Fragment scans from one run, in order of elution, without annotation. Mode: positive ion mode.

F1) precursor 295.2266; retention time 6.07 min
95.089 112
97.101 88
99.083 91
107.091 213
121.099 90
127.081 108
133.094 90
137.166 106
151.114 94
159.167 98
169.127 147
177.131 131
179.145 495
179.172 84
235.166 94
255.220 111
259.217 179
277.213 999
278.221 246
279.230 203
293.144 99
293.210 220

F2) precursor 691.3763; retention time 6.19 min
89.064 76
171.117 46
177.092 51
184.072 59
219.175 39
263.157 62
267.162 45
283.159 41
283.172 43
339.149 40
347.235 54
349.194 56
349.235 301
350.234 104
351.255 40
365.138 999
366.141 208
367.154 67
379.179 43
673.440 51
689.435 44
689.467 43

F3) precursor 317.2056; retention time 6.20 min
118.083 254
149.060 999
150.064 383
160.111 221
197.134 212
203.102 204
209.181 112
253.067 208
265.223 287
276.038 316
277.138 50
284.190 254
293.064 341
297.196 175
298.239 146

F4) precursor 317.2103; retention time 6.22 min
100.087 999
123.049 720
149.056 972
150.062 693
155.109 288
161.091 171
166.128 441
191.177 414
211.211 531
221.242 468
235.213 657
270.245 342
281.293 360
298.323 351
301.295 351

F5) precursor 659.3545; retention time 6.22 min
98.106 22
177.123 21
205.123 34
226.105 19
233.112 31
241.161 31
251.164 21
315.194 30
317.212 43
349.186 19
365.134 999
366.137 225
367.128 21
543.384 33
555.350 22
561.394 299
562.400 83
577.369 36
621.449 27
657.321 46
657.393 36
657.433 20

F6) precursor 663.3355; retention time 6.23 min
133.090 54
175.095 16
177.107 20
187.146 16
227.133 22
235.141 16
281.250 21
303.211 19
317.206 17
335.216 19
337.200 16
365.134 388
366.139 157
415.257 18
543.387 84
544.391 30
545.395 16
583.441 42
584.443 22
661.398 43
661.464 25
663.334 999

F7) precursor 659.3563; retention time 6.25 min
131.069 72
143.103 110
191.097 74
197.134 70
205.122 71
229.156 72
255.175 71
293.186 100
317.210 158
365.137 809
365.225 83
366.137 147
458.292 80
515.294 92
543.386 137
561.396 999
562.402 423
563.404 87
578.396 72
639.423 95
657.316 130
657.419 165

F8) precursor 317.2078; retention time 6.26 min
124.119 59
147.043 56
149.029 64
149.060 99
150.066 79
151.067 45
229.120 73
257.208 56
258.226 54
281.243 66
291.252 46
299.263 54
315.245 37
317.207 999

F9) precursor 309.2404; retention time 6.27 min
97.096 251
109.100 201
139.068 196
143.104 347
160.128 306
163.112 251
165.125 324
184.069 255
191.140 219
199.107 388
201.159 155
233.177 319
245.817 73
275.203 707
277.218 999
286.190 292
291.193 506
291.217 379
291.236 265
307.181 164
307.237 315
309.236 789

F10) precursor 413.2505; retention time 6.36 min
89.063 71
93.069 73
125.057 67
132.063 40
133.093 46
136.115 44
151.097 68
189.122 38
191.117 82
202.165 51
209.160 46
223.124 39
310.282 45
327.159 47
333.301 175
335.303 43
359.265 47
369.196 39
377.288 66
411.252 41
411.362 41
413.251 999

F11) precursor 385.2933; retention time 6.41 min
102.057 52
109.108 47
119.082 48
121.097 26
131.077 42
148.061 39
165.154 29
199.164 27
209.187 32
217.140 34
263.239 53
280.232 37
291.232 45
292.222 35
293.208 29
303.225 32
308.223 58
333.244 30
351.287 27
359.222 52
383.178 111
385.290 999

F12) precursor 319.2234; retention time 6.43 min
109.066 138
127.072 90
151.093 87
169.080 50
184.064 28
194.993 99
198.088 71
239.187 81
261.104 84
291.229 62
319.222 999

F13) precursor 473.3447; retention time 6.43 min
109.101 74
127.151 43
135.083 46
147.121 68
149.095 72
157.101 67
164.152 42
169.086 48
175.096 51
188.102 38
211.173 39
213.164 38
243.181 40
317.205 59
333.290 48
377.326 64
442.311 46
454.341 41
455.333 50
471.310 81
471.343 56
473.342 999

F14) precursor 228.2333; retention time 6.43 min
88.076 284
97.102 261
115.075 280
127.077 211
135.098 289
181.118 302
191.136 174
209.152 202
228.235 999

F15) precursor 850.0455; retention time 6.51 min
95.051 45
95.087 46
236.971 52
245.939 54
276.164 42
297.930 67
299.926 81
319.932 47
411.213 50
422.239 44
431.951 44
436.302 45
563.966 66
655.980 54
675.980 107
676.991 53
808.002 999
809.021 150
847.483 43
847.527 54
848.477 45
850.042 311

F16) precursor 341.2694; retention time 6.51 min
85.098 213
93.067 259
97.103 310
106.051 302
117.057 221
163.075 999
173.120 268
195.136 914
201.145 272
225.112 323
240.233 468
241.176 625
257.177 217
275.194 221
277.207 264
279.232 234
293.215 693
305.254 285
323.255 944
324.330 340
331.193 238
339.117 378

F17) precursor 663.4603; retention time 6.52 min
97.065 26
184.075 30
189.123 26
209.121 44
217.162 28
227.246 31
281.238 41
295.153 26
305.165 35
321.251 59
337.105 79
348.266 28
349.237 27
353.165 36
357.248 27
363.247 118
364.245 32
365.232 34
365.336 38
660.411 33
661.425 61
663.466 999

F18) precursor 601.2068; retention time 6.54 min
143.073 17
163.072 20
233.078 140
234.081 17
257.115 17
262.109 19
277.186 17
283.262 50
297.241 26
317.165 17
319.224 24
341.263 17
370.240 17
381.092 151
382.100 37
415.277 17
479.160 56
584.447 29
598.377 17
599.350 46
599.385 41
601.204 999

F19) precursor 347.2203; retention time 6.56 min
93.069 64
106.052 75
113.057 47
120.865 53
121.104 37
147.111 32
175.152 41
187.110 72
213.165 44
231.094 76
237.146 47
243.204 49
263.235 46
264.249 40
285.244 41
327.281 46
328.206 52
329.207 105
345.152 34
345.243 207
345.358 35
347.218 999

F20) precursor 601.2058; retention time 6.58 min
89.060 20
156.875 14
175.145 14
191.103 20
213.124 13
233.080 133
261.112 13
271.260 13
285.239 17
305.141 23
363.253 14
381.098 170
382.097 14
415.259 20
417.253 14
479.167 40
480.169 25
481.175 18
598.459 14
599.394 25
599.443 15
601.205 999

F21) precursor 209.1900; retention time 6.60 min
93.066 125
95.081 107
96.090 141
105.072 94
107.081 118
109.103 130
125.098 147
125.136 63
135.117 110
149.096 90
153.090 74
165.103 105
167.074 116
191.098 90
191.177 657
192.180 302
193.896 22
209.188 999

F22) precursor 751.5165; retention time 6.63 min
165.089 8
189.108 11
204.101 9
235.100 12
254.123 9
283.021 34
309.252 10
311.150 9
355.281 9
365.137 11
375.213 9
427.208 15
489.349 9
693.471 9
711.945 12
734.489 8
747.564 10
748.454 10
748.517 17
748.586 11
749.456 17
751.519 999

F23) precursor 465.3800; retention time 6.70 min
89.058 150
90.064 93
95.049 73
114.138 96
117.091 106
133.087 563
161.101 81
177.105 131
177.122 177
178.121 75
183.214 110
239.153 105
275.205 70
283.178 816
284.177 86
285.185 82
315.290 100
319.282 75
325.277 128
405.233 176
451.371 117
465.386 999

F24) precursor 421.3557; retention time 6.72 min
89.056 375
99.109 180
107.044 166
113.129 309
125.058 190
125.097 188
126.084 158
133.082 750
153.085 149
163.150 178
165.093 149
221.125 185
239.148 999
266.183 158
281.231 190
287.165 144
316.292 278
319.145 151
325.265 451
363.318 161
407.337 490
419.283 185

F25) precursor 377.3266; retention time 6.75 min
107.067 215
133.089 460
145.090 113
147.126 172
153.085 254
178.101 141
187.154 127
193.161 144
195.119 999
205.122 189
205.203 110
231.163 183
246.215 169
255.183 127
295.287 245
319.288 226
321.158 155
327.197 127
357.287 189
358.267 206
359.237 141
362.279 141

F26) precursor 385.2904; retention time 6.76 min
99.103 147
107.070 999
124.988 58
167.078 169
187.025 375
199.087 185
203.190 124
234.219 91
303.280 138
304.292 75
321.246 122
324.287 96
324.313 159
324.357 87
325.216 51
341.216 105
343.316 112
355.179 80
369.284 124
371.201 89
383.252 82
383.340 122

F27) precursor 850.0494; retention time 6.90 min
97.067 40
207.138 35
230.924 47
231.131 45
299.923 46
317.929 37
339.950 58
413.314 44
414.327 52
451.961 83
452.931 39
515.265 115
523.949 33
543.962 48
655.951 40
655.984 34
675.985 111
807.998 999
809.006 188
847.508 59
848.515 63
850.047 398

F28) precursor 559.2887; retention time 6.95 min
93.073 11
121.106 14
170.147 11
181.078 11
183.104 11
265.182 12
271.155 12
283.171 23
324.127 11
367.341 11
391.274 13
411.312 14
419.266 12
435.316 21
439.339 15
443.299 13
455.344 15
479.334 18
479.392 18
480.398 18
557.370 31
559.287 999

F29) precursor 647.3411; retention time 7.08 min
107.088 7
235.134 8
243.126 14
265.108 17
265.164 10
283.109 9
283.263 7
287.154 14
291.154 7
337.105 18
347.265 9
527.391 113
528.392 48
530.414 10
543.391 12
551.382 8
567.386 25
567.445 56
568.444 21
644.432 10
645.419 14
647.339 999

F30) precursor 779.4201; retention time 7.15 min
339.280 9
392.220 7
451.264 8
465.342 11
479.323 8
483.376 8
615.416 9
659.470 60
660.467 26
661.475 16
677.474 19
678.476 29
679.489 31
680.493 9
693.999 30
699.529 34
700.528 15
736.035 17
777.436 9
777.496 14
777.538 8
779.418 999

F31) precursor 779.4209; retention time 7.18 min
144.171 26
161.105 29
186.103 28
241.156 30
269.219 24
347.223 23
435.332 26
441.218 26
449.282 27
465.336 41
485.254 31
579.985 24
659.476 78
660.473 36
678.478 58
679.488 32
693.994 188
736.037 41
762.532 31
776.451 37
777.513 54
779.420 999

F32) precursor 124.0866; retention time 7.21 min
123.121 272
124.085 999

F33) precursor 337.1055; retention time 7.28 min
127.107 22
135.114 29
165.129 29
166.163 28
172.121 31
181.194 27
190.163 10
205.179 25
209.131 15
217.206 22
243.223 37
249.142 31
292.198 12
297.190 28
317.251 26
321.279 30
333.178 13
335.255 105
337.104 999

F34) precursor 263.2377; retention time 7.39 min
91.056 142
93.070 146
95.084 116
105.071 116
109.096 120
120.086 73
121.100 232
123.083 157
135.121 65
137.132 95
147.117 211
161.127 118
167.145 129
235.249 135
245.227 217
246.219 155
263.240 999

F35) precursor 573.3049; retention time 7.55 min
89.060 21
133.089 17
139.114 16
177.110 30
201.006 16
243.219 18
255.267 22
277.217 24
283.176 53
299.288 17
345.237 16
359.272 20
453.350 33
469.348 19
493.344 18
493.408 321
494.411 61
554.483 18
571.390 23
571.426 18
571.539 18
573.304 999

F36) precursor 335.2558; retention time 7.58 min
132.101 74
160.117 93
165.074 130
233.146 93
277.074 103
333.244 138
335.254 999

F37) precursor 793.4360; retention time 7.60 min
158.094 9
165.094 11
175.136 8
175.148 9
184.076 14
339.224 9
348.259 7
393.205 7
469.257 11
603.431 9
673.157 7
673.489 58
674.499 25
691.495 15
692.501 17
693.504 23
713.547 30
776.592 8
789.504 10
791.514 16
791.565 15
793.432 999

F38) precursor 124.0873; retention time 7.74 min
107.085 26
124.085 999

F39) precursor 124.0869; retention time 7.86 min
83.084 50
124.087 999

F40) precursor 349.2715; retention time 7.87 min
157.087 53
177.165 54
257.154 43
293.238 12
305.241 74
306.249 45
323.273 35
347.191 76
347.264 94
349.270 999

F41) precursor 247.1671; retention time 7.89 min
124.085 565
125.085 118
174.970 93
189.112 110
193.168 27
229.113 37
245.226 116
247.169 999

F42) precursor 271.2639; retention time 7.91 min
119.085 911
125.132 735
173.130 749
173.158 735
187.166 793
229.218 852
251.243 999
252.124 529
252.294 338

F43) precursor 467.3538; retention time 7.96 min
95.089 501
100.076 360
119.086 293
137.094 267
159.115 357
175.143 264
177.167 305
185.131 267
187.147 397
191.181 282
194.125 308
201.165 550
202.167 579
207.138 305
215.127 568
237.106 293
407.202 401
408.334 531
450.353 494
451.335 271
465.335 516
467.358 999

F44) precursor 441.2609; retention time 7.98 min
107.086 58
109.103 81
119.083 72
149.129 61
159.120 117
165.100 48
167.106 72
175.118 92
175.147 107
199.134 69
210.195 55
211.097 50
222.196 55
231.174 54
271.232 53
273.252 48
300.243 55
309.254 73
395.382 48
425.237 56
439.363 71
441.258 999

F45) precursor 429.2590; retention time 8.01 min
95.084 302
105.067 113
125.063 107
143.065 109
166.122 168
179.185 98
187.146 85
203.084 115
209.169 92
227.203 101
255.182 127
259.255 88
275.270 89
293.291 85
409.348 183
410.352 155
411.361 170
413.343 807
414.339 80
427.250 305
427.354 311
429.265 999

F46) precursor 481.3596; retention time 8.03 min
138.137 96
173.118 86
174.156 90
189.122 101
191.108 83
209.112 96
217.208 118
223.132 338
225.151 128
227.094 90
236.161 82
237.217 179
251.195 117
275.130 98
291.149 89
366.303 85
415.319 95
464.417 115
466.369 98
479.331 312
479.370 675
481.364 999

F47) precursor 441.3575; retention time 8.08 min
85.066 206
95.083 209
109.099 266
139.146 160
151.157 160
159.064 176
159.114 154
160.117 157
169.119 212
183.101 176
211.127 160
213.161 154
239.184 157
279.218 170
295.312 212
317.285 151
328.318 209
350.303 197
365.352 251
423.348 436
439.308 221
441.353 999

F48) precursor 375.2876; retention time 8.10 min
121.103 122
149.061 174
151.094 77
181.119 87
200.166 94
222.146 44
289.177 78
318.284 70
342.138 71
373.204 46
373.308 46
375.286 999

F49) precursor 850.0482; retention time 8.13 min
248.916 104
250.918 62
275.189 60
309.170 79
328.968 53
348.970 52
419.251 63
419.313 135
428.997 62
443.275 55
451.338 125
459.307 52
523.956 71
543.963 79
563.966 79
573.377 55
593.337 58
675.983 91
807.998 999
808.998 192
847.582 87
850.050 304

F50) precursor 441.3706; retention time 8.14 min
95.084 40
97.102 32
151.039 28
167.112 22
175.151 22
187.091 32
189.164 38
191.185 27
197.132 21
203.184 31
233.190 37
235.161 24
240.231 51
254.250 23
259.205 38
263.240 25
287.237 33
423.364 27
439.219 20
439.338 42
439.421 27
441.371 999

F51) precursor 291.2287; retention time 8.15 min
109.068 154
153.095 85
159.110 123
163.114 152
165.146 107
178.998 65
242.246 114
244.148 114
291.226 999

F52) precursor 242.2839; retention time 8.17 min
207.134 67
242.284 999

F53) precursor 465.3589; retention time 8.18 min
85.101 150
95.084 121
136.115 119
149.092 176
151.106 150
161.096 173
165.134 157
189.088 274
189.129 262
193.125 137
201.119 155
207.098 194
209.122 335
217.198 201
259.205 130
279.222 194
307.093 130
407.344 135
423.324 356
463.333 563
463.372 189
465.355 999

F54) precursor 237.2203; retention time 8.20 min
81.068 205
121.102 212
135.123 258
153.133 218
161.129 174
219.210 230
220.209 274
237.218 999

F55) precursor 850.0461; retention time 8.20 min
151.111 30
179.066 29
191.108 41
227.924 28
249.138 27
251.162 27
267.163 38
283.150 29
299.938 42
339.944 55
357.224 43
360.939 31
543.948 32
560.381 29
564.964 33
583.979 37
675.982 80
807.999 999
808.995 108
846.606 40
847.574 77
850.040 251

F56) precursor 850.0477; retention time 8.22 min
163.113 48
175.987 70
188.098 46
192.109 53
226.921 49
250.912 53
254.971 57
299.949 54
333.225 51
339.937 81
341.143 45
349.993 51
451.950 51
563.972 45
657.000 47
675.983 162
807.993 999
809.003 122
810.017 45
847.528 116
847.605 68
850.052 344

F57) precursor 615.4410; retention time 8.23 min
95.085 58
102.053 66
149.060 58
171.081 53
173.130 55
183.101 55
207.037 53
222.155 62
259.148 52
273.116 52
279.152 50
318.179 58
329.239 54
341.186 72
385.272 52
391.194 60
427.361 62
511.332 50
595.457 102
613.391 74
613.429 78
615.439 999

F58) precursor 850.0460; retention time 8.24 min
175.990 53
191.145 41
227.929 55
234.965 37
245.934 60
258.160 51
272.919 39
281.240 38
299.928 63
319.934 49
332.154 42
411.933 37
421.322 57
423.330 39
451.344 51
468.365 51
656.978 35
675.996 110
808.006 999
809.005 158
847.580 59
850.054 396

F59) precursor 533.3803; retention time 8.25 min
111.042 135
135.078 99
149.095 149
160.120 87
161.134 81
162.094 114
173.146 97
223.137 85
227.001 85
240.159 90
245.218 93
261.249 87
263.165 84
268.189 92
273.071 84
286.196 149
335.292 105
471.442 110
514.463 120
530.464 105
531.371 999
533.374 708

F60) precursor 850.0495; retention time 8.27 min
149.057 47
185.132 62
191.154 54
276.962 46
328.969 46
423.334 50
435.200 48
437.339 45
449.331 52
449.958 59
543.069 52
583.972 70
590.379 47
621.426 46
655.969 46
675.977 154
808.001 999
809.004 188
809.996 99
846.528 57
847.598 101
848.530 55

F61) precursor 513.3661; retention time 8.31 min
81.030 280
115.112 896
117.092 444
123.039 104
173.153 999
174.157 280
175.133 435
177.144 103
193.144 127
231.196 221
233.175 340
289.166 92
291.219 107
347.283 160
349.263 131
371.244 145
405.313 114
429.280 324
449.367 107
493.390 113
494.359 91
513.367 140

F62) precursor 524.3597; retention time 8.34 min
81.026 183
101.072 243
125.133 240
135.072 168
149.071 202
151.071 225
155.175 164
217.122 202
227.123 234
231.174 193
241.113 256
253.140 158
257.233 205
311.251 202
325.177 183
388.274 202
474.365 161
491.374 183
521.373 177
521.868 285
522.385 253
524.363 999

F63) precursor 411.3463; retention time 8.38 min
97.059 37
97.098 38
109.100 47
125.097 39
126.061 41
129.092 106
137.101 35
157.128 36
169.088 55
171.102 48
173.074 52
205.199 41
235.124 50
265.257 45
266.182 34
277.212 39
375.319 37
391.361 47
393.271 40
393.350 54
409.335 35
411.346 999

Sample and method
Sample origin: Homo sapiens
Mass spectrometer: maXis
Preparation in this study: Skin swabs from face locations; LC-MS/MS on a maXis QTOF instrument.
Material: facial skin swab
Treatment: Colgate facial cleanser
Time: day 1, 4 hours after first use
Title: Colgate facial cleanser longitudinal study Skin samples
